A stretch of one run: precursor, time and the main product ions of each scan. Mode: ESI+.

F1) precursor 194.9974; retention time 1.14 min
177.161 32
176.928 100
176.150 18
175.801 69
175.112 59
174.926 43
163.927 13
153.021 22
151.140 40
135.023 31
133.052 11
126.085 29
109.084 17

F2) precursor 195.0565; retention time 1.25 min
177.022 28
175.928 69
166.991 100
165.026 88
151.986 11
135.053 57

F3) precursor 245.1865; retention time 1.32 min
227.061 14
217.229 19
217.093 47
215.179 24
214.984 22
207.989 22
202.865 11
201.118 33
186.160 100
183.053 12
135.037 22
132.959 13
130.973 20
120.093 78

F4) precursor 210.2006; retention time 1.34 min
207.867 45
192.928 15
191.927 17
191.062 100
182.053 83
181.116 66
180.946 77
167.052 21
163.085 59
153.084 39
149.136 92
148.113 16
135.022 60
121.146 32

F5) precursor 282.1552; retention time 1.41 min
265.163 90
263.918 20
263.246 20
263.016 42
247.186 74
245.177 33
234.995 21
220.997 31
181.018 14
180.003 100
177.205 14
151.133 12
149.073 35
135.049 19

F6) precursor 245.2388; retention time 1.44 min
226.049 16
224.946 29
217.190 21
217.017 29
215.087 12
201.114 20
198.976 18
187.065 34
186.165 64
184.991 12
161.070 19
144.086 20
134.966 75
120.042 100

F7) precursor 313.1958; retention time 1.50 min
297.180 47
295.276 22
295.066 100
292.775 20
280.961 25
270.920 19
253.095 20
237.152 21
221.092 21
178.022 29
172.193 22
123.135 27
111.108 21
109.107 29

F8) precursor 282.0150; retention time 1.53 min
265.202 85
263.109 47
247.225 100
245.212 19
235.111 10
207.137 10
189.110 10
181.009 22
179.994 82
153.037 12
151.160 15
149.044 21
125.125 10
121.081 11

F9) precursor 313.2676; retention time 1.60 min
297.809 57
296.069 100
295.338 71
294.872 72
293.291 57
276.834 46
266.931 44
239.040 46
220.272 57
192.116 44
139.066 83
123.060 79
117.144 56
109.141 91

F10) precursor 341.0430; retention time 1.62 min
337.987 75
323.896 94
322.951 56
322.198 100
321.164 77
320.155 53
318.367 55
304.205 72
297.221 73
283.145 59
256.144 50
207.036 50
172.897 53
135.124 64

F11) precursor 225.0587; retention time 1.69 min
208.879 5
207.171 8
206.981 100
204.907 14
204.150 7
194.984 5
181.087 36
179.187 15
178.994 22
165.045 10
137.063 18
133.084 6
119.018 7
111.045 8

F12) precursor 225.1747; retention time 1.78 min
206.967 100
205.853 12
205.050 8
181.114 17
179.015 5
165.996 6
137.015 19

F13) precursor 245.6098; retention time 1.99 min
229.186 14
229.021 19
227.952 7
227.159 9
217.099 91
209.147 12
203.775 7
200.044 9
187.206 19
172.122 9
161.110 12
147.084 8
144.071 15
120.072 100

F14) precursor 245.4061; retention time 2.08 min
230.026 21
228.918 18
227.056 22
225.991 16
225.185 15
217.224 52
216.999 63
199.037 31
193.053 17
186.105 59
173.043 16
147.122 16
120.991 12
120.049 100

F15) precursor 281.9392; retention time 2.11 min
265.242 56
263.297 16
263.083 31
247.180 94
220.041 10
202.959 10
181.990 12
180.040 100
177.112 10
153.035 17
149.148 11
135.109 16
121.071 12
111.053 11

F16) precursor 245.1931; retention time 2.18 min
227.085 12
226.055 10
224.946 19
217.073 100
215.174 35
201.015 8
199.053 10
186.195 55
184.835 8
175.178 13
161.047 23
158.928 8
134.992 58
120.091 81

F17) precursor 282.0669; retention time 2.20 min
265.191 67
263.116 33
261.992 17
247.187 84
245.178 22
216.952 12
180.967 17
180.001 100
163.079 15
156.070 15
153.019 11
135.087 12
125.080 15
121.153 23

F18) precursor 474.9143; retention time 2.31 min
458.043 18
456.978 100
455.997 64
432.998 30
430.971 20
429.996 36
414.990 18
414.000 21
412.968 59
411.979 80
389.069 17
386.988 15
386.009 25
367.995 40

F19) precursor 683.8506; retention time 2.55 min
547.737 6
547.443 12
547.194 16
546.843 5
495.787 5
474.997 24
473.993 100
471.942 8

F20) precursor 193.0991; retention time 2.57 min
172.904 4
165.461 8
164.987 100
130.468 15

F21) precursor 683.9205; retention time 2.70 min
665.834 29
664.769 20
663.971 20
646.904 26
548.265 20
478.918 16
475.002 75
473.988 31
469.988 19
459.017 100
458.040 21
457.015 19
440.966 22
431.002 23

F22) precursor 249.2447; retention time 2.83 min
230.881 100
220.959 8
209.022 4
205.959 4
205.022 11
202.897 5
194.897 8
184.897 7
150.979 7
147.084 4
113.959 5

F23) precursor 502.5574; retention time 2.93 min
486.936 34
485.975 100
484.989 87
484.006 85
483.008 19
474.016 39
469.961 21
468.982 56
467.017 35
451.962 27
450.975 89
443.020 27
436.968 27
278.970 23

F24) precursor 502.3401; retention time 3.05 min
486.981 48
485.949 35
485.001 86
483.974 96
474.016 37
469.949 30
468.939 69
467.042 23
466.011 29
451.991 46
450.971 100
443.016 51
436.960 20
279.007 31

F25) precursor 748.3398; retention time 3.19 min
729.863 41
728.859 43
717.974 37
716.563 35
711.897 25
711.116 28
708.957 39
694.492 29
694.036 26
684.874 50
677.897 28
631.397 34
563.984 43
524.981 100

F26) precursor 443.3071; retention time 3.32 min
425.018 16
400.999 4
380.992 9
272.014 17
270.987 100
232.977 5

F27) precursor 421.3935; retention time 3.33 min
404.056 11
403.024 76
401.995 4
386.023 7
385.048 14
342.985 4
249.988 14
249.030 100

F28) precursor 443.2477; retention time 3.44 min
426.974 8
425.037 12
423.983 4
271.007 25
234.027 7
232.953 100

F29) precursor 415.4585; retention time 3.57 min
399.030 22
397.988 25
397.011 100
387.028 13
371.066 13

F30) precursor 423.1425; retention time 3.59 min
406.287 5
405.060 7
404.049 25
403.040 100
401.069 5
392.000 10
379.259 12
364.241 4
326.960 8
290.109 5
250.048 7
249.055 16
210.998 10
194.970 21

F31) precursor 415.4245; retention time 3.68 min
399.018 10
398.000 24
397.009 100
387.047 14
371.033 10

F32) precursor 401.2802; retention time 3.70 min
385.007 52
383.994 21
383.046 100
373.010 54
359.019 26
357.102 22
355.007 28
344.072 19
341.020 35
313.149 21
208.952 55
195.036 23
145.059 22
133.096 27

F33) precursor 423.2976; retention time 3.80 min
412.460 26
404.987 24
404.137 47
403.999 100
403.142 24
390.160 36
386.071 31
379.077 83
361.162 24
243.116 33
217.178 21
210.953 26
196.009 26
195.066 37

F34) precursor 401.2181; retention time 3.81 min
384.013 26
383.018 100
373.012 67
370.991 24
359.030 39
357.136 43
355.019 31
345.079 19
341.030 26
295.113 19
251.105 22
177.081 24
145.061 21
133.090 56

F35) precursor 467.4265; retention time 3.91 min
452.060 11
451.088 10
449.082 11
448.248 25
448.003 13
423.128 100
379.150 8
361.237 12
335.102 18
317.184 9
306.992 11
272.960 11
256.885 9
208.928 8

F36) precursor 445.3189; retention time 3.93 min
427.139 33
401.183 57
357.175 61
339.104 26
295.148 35
251.030 27
232.965 84
215.045 32
207.093 25
195.062 23
189.032 37
177.069 40
145.042 45
133.049 100

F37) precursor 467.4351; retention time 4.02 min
451.053 68
448.875 32
435.023 31
424.178 51
423.187 100
420.991 24
405.121 26
379.227 24
363.116 25
361.181 38
336.211 30
335.080 47
291.147 38
211.031 26

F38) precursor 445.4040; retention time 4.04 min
427.012 57
401.195 47
357.103 45
339.171 49
295.110 76
251.079 52
239.128 47
221.074 27
215.044 38
195.061 30
189.024 49
177.072 80
145.073 54
133.099 100

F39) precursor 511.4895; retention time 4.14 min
494.257 23
492.804 29
477.053 17
469.803 19
467.234 100
449.304 82
423.238 12
405.340 22
405.153 31
379.223 20
377.084 19
376.084 12
185.053 13
169.053 15

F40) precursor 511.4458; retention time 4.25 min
494.172 42
493.116 46
492.138 31
477.114 28
475.109 16
467.159 100
450.121 23
415.053 16
405.231 23
376.147 15
361.076 36
317.959 17
296.053 21
195.022 17

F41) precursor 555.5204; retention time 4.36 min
537.263 35
536.872 37
519.053 16
514.928 33
512.302 21
511.233 100
493.270 52
467.206 17
449.087 23
405.158 46
388.117 15
359.084 15
330.272 19
316.027 15

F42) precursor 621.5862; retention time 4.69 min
604.918 97
603.973 29
602.943 100
577.238 63
533.187 45
489.199 26
471.160 31
383.194 84
357.060 35
339.169 37
295.097 36
239.081 46
221.070 52
215.097 34

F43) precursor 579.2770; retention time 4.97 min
563.039 12
562.068 23
561.009 100
551.026 10
536.100 11
535.018 28
533.046 5
521.118 4
517.065 10
386.084 5
385.077 15
383.010 5
371.024 7
369.087 8

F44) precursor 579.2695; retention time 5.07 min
562.976 8
561.982 35
561.023 100
551.046 6
543.013 5
536.043 10
535.071 49
533.086 9
520.021 5
517.027 9
385.043 21
383.031 6
371.082 7
369.071 8

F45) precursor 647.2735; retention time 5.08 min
645.278 33
631.021 30
630.044 16
628.957 24
627.959 8
617.996 14
612.947 7
611.065 7
439.018 23
425.027 21
422.018 7
401.031 27
336.071 21
335.101 100

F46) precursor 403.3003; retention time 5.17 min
389.038 7
385.993 12
385.022 70
372.092 10
371.006 21
211.991 8
211.034 100
209.018 36
196.030 12
195.031 93
193.053 21
181.005 8
177.056 8
165.025 10

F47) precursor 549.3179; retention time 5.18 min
533.268 37
533.019 44
531.021 68
518.013 43
517.008 86
515.996 34
505.051 30
503.020 24
490.029 34
489.003 100
461.029 23
355.049 26
342.004 46
341.037 30

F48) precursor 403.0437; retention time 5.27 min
386.041 16
385.021 74
384.012 9
383.029 41
371.068 34
369.029 8
359.034 45
211.019 100
210.021 10
209.004 79
195.004 97
193.046 43
167.025 14
164.996 14

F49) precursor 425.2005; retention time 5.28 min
409.029 6
394.981 5
393.971 22
393.003 100
230.982 55
215.983 14
214.933 8

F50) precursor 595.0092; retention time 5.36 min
578.031 30
577.020 100
575.062 24
559.032 19
553.051 56
552.046 35
551.029 88
533.049 22
511.026 29
401.084 56
399.073 14
387.068 44
385.039 30
383.094 16

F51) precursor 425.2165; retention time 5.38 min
409.024 12
394.998 5
394.006 23
393.004 100
231.952 7
230.955 50
215.992 11
215.002 10

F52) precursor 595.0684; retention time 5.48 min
578.023 32
577.204 12
577.024 100
558.988 12
553.976 14
553.003 49
551.026 23
511.058 36
415.043 11
402.104 14
401.029 54
387.046 49
385.052 15
195.009 48

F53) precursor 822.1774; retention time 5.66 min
820.398 7
819.346 7
804.143 10
803.037 22
802.053 23
801.479 6
785.060 9
784.026 18
611.005 6
610.004 14
420.076 6
403.030 100
325.011 6
249.057 8

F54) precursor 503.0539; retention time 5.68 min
486.025 6
485.092 17
467.140 4
455.927 8
441.143 4
348.056 5
347.032 35
329.043 5
304.064 19
303.069 100
285.069 8

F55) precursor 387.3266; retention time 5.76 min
371.059 14
370.027 8
369.040 46
359.060 25
355.051 8
346.068 21
345.050 100
344.058 13
341.033 16
327.064 17
317.022 14
299.046 9
195.042 56
167.036 10

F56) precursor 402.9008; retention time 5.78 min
384.996 14
372.015 17
371.035 75
353.040 11
344.026 20
343.036 100
325.055 14
212.040 7
211.040 56
209.039 30
195.054 64
193.045 20
181.040 7
165.065 13

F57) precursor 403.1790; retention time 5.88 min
384.985 18
372.009 17
371.036 80
352.997 9
343.978 24
343.006 100
325.014 18
211.004 70
209.024 46
194.980 77
193.009 26
180.989 10
177.016 11
165.056 11

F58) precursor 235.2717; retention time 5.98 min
217.050 41
207.109 4
189.076 100
188.182 4
175.165 8
161.158 13
151.073 5
133.100 4

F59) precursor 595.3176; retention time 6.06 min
578.097 5
577.067 11
576.097 5
563.044 6
547.053 18
505.036 5
404.090 7
403.037 28
402.022 6
401.038 19
388.052 14
387.078 100
208.991 56
195.051 19

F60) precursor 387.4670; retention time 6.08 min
369.010 6
354.969 12
196.036 11
195.025 100
177.016 6
153.076 8

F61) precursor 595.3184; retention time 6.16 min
579.081 9
578.166 5
577.110 23
561.088 4
553.034 7
547.020 12
403.018 8
402.057 6
400.991 23
388.013 22
387.052 100
385.052 8
208.996 37
195.052 18

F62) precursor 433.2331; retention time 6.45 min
416.044 10
415.040 39
391.842 6
391.363 8
390.946 37
390.460 5
373.030 27
360.041 24
358.996 100
344.995 4
313.048 5

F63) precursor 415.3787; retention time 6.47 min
389.058 5
388.030 20
387.038 100
223.041 9
195.039 17

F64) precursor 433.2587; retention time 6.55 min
416.043 8
415.070 28
392.021 5
391.737 6
391.433 7
391.019 27
373.055 26
360.069 21
359.020 100
313.003 7

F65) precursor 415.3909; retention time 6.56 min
398.987 7
397.015 10
388.059 21
387.059 100
385.085 5
371.082 5
245.064 8
234.084 6
233.076 49
225.057 12
222.997 8
208.989 5
195.040 10
193.002 7

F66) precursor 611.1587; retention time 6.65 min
593.994 24
593.032 79
580.026 18
579.022 88
577.002 15
562.045 17
561.037 46
548.094 43
547.072 100
530.056 15
529.073 40
401.052 18
385.046 12
195.013 15

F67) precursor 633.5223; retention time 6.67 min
616.061 33
615.059 100
591.080 39
573.101 40
562.113 69
561.075 27
549.103 29
531.056 18
489.066 20
425.067 20
424.022 24
401.085 59
400.035 63
399.016 23

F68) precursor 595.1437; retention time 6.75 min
578.026 8
577.082 38
576.018 9
575.046 7
552.111 8
545.069 14
403.076 10
401.026 29
388.014 20
387.046 100
385.074 6
369.044 9
209.017 41
195.060 47

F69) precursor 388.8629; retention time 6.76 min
372.072 18
371.057 100
355.015 8
345.042 5
340.050 10
339.021 59
327.075 6
313.016 8
196.047 6
195.004 84
193.020 6
165.099 4

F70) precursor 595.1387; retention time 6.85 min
578.065 25
577.060 79
545.031 32
535.069 22
403.020 25
402.038 14
401.055 79
388.087 18
387.070 100
386.056 14
385.071 26
369.023 19
209.033 47
195.037 27

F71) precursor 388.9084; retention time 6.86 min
372.067 17
371.068 100
369.046 11
359.014 5
355.022 7
347.072 10
345.060 20
340.033 6
339.064 36
327.016 7
313.032 6
209.000 11
196.021 7
195.036 53

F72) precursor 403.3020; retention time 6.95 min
385.051 6
361.026 7
209.968 9
208.997 100
208.042 16
196.036 7
195.015 42

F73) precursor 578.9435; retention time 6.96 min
561.076 12
547.072 8
537.028 12
505.000 8
388.095 14
387.045 79
386.025 26
385.022 100
383.036 14
370.070 5
369.034 6
368.023 7
357.001 20
345.027 10

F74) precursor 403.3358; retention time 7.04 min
384.996 6
371.005 6
361.033 5
343.033 5
209.985 11
209.017 100
208.076 18
196.001 4
194.988 41

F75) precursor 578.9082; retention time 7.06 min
562.068 27
561.027 75
547.020 31
537.047 27
535.036 28
529.075 24
519.092 19
387.054 89
386.009 25
385.054 100
383.073 23
369.069 32
357.054 21
345.064 22

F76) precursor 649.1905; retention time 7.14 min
618.040 10
617.054 38
426.063 4
425.032 27
424.029 73
423.069 100

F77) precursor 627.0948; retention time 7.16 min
610.046 35
609.068 100
608.108 6
596.065 6
595.064 22
594.047 6
593.035 9
591.013 4
581.055 5
551.031 5
417.089 19
401.055 9
195.052 6

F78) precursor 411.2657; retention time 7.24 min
383.063 5
380.071 23
379.021 100
219.053 8
217.004 50
215.981 35
214.967 75
201.018 5
184.983 10

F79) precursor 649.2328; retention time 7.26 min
633.045 10
632.031 11
631.066 22
630.060 14
619.102 15
618.025 14
617.023 65
456.023 10
455.026 11
425.072 32
424.035 80
423.024 100
411.103 15
233.094 20

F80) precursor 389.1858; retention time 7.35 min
372.063 12
371.054 78
358.027 16
357.068 100
339.070 7
330.088 13
329.038 80
312.078 6
311.082 10
197.047 17
195.030 39

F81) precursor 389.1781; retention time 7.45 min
372.056 22
371.047 100
369.056 11
358.054 19
357.027 97
345.005 8
338.999 13
330.042 19
329.068 77
311.070 12
197.049 20
196.016 11
195.031 95
193.049 6

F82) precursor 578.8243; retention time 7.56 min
561.071 31
547.038 28
546.033 20
545.066 47
529.025 14
387.063 38
385.999 22
385.039 100
384.032 15
383.025 33
369.069 16
367.070 15
357.010 15
327.010 15

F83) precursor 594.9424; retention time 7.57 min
578.136 29
577.043 100
576.044 18
575.075 41
563.023 25
551.036 26
545.016 71
535.065 17
401.059 56
400.040 24
399.014 24
387.108 26
385.043 18
209.018 20

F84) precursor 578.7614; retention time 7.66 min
562.088 19
561.076 75
548.083 12
547.065 58
529.038 36
519.026 17
388.058 16
387.063 100
386.026 12
385.065 71
369.064 29
367.032 20
357.022 12
343.079 22

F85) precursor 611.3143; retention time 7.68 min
595.027 7
594.003 30
593.029 100
579.003 7
562.075 4
561.012 14
535.053 5
209.008 5

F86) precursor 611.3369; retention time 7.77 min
595.063 14
593.990 22
593.036 100
592.168 7
579.016 23
578.027 9
562.018 5
561.074 17
535.084 7
403.033 4
401.070 8
355.026 5
352.990 4

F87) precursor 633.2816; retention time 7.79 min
617.126 23
616.055 20
615.081 100
605.036 17
601.028 57
591.089 34
573.057 18
571.177 21
441.027 63
425.051 16
423.064 17
409.092 28
407.993 21
407.049 24

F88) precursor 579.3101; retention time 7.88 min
563.046 14
562.070 37
561.057 100
547.060 51
537.062 14
529.078 34
519.095 29
387.062 75
386.020 27
385.067 55
369.057 37
367.047 16
345.110 11
343.023 15

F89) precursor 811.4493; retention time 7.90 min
793.051 18
791.139 29
779.079 35
620.063 13
619.078 58
618.053 15
617.050 55
557.041 17
451.141 49
426.042 19
425.059 100
424.091 34
423.073 35
409.068 14

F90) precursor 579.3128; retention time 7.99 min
561.048 41
547.040 25
538.060 31
537.064 100
529.075 21
519.121 27
505.054 36
400.083 15
387.088 56
385.080 56
369.059 21
367.070 15
345.080 14
343.051 25

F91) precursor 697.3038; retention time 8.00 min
680.134 8
679.110 15
579.039 11
561.052 7
547.078 15
523.121 14
505.088 7
441.046 7
424.065 14
423.064 100
409.037 20
392.034 8
391.052 48
387.016 7

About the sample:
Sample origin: Fungi
Acquired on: amaZon X
Preparation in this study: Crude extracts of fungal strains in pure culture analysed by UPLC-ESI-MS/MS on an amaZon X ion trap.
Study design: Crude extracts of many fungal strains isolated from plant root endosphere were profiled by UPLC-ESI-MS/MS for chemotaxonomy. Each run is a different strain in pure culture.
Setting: root endosphere isolate
Material: crude extract of pure fungal culture
Method: UPLC-ESI-MS/MS, amaZon X
Study: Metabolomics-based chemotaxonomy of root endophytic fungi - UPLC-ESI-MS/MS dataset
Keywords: Endophytes, Fungi
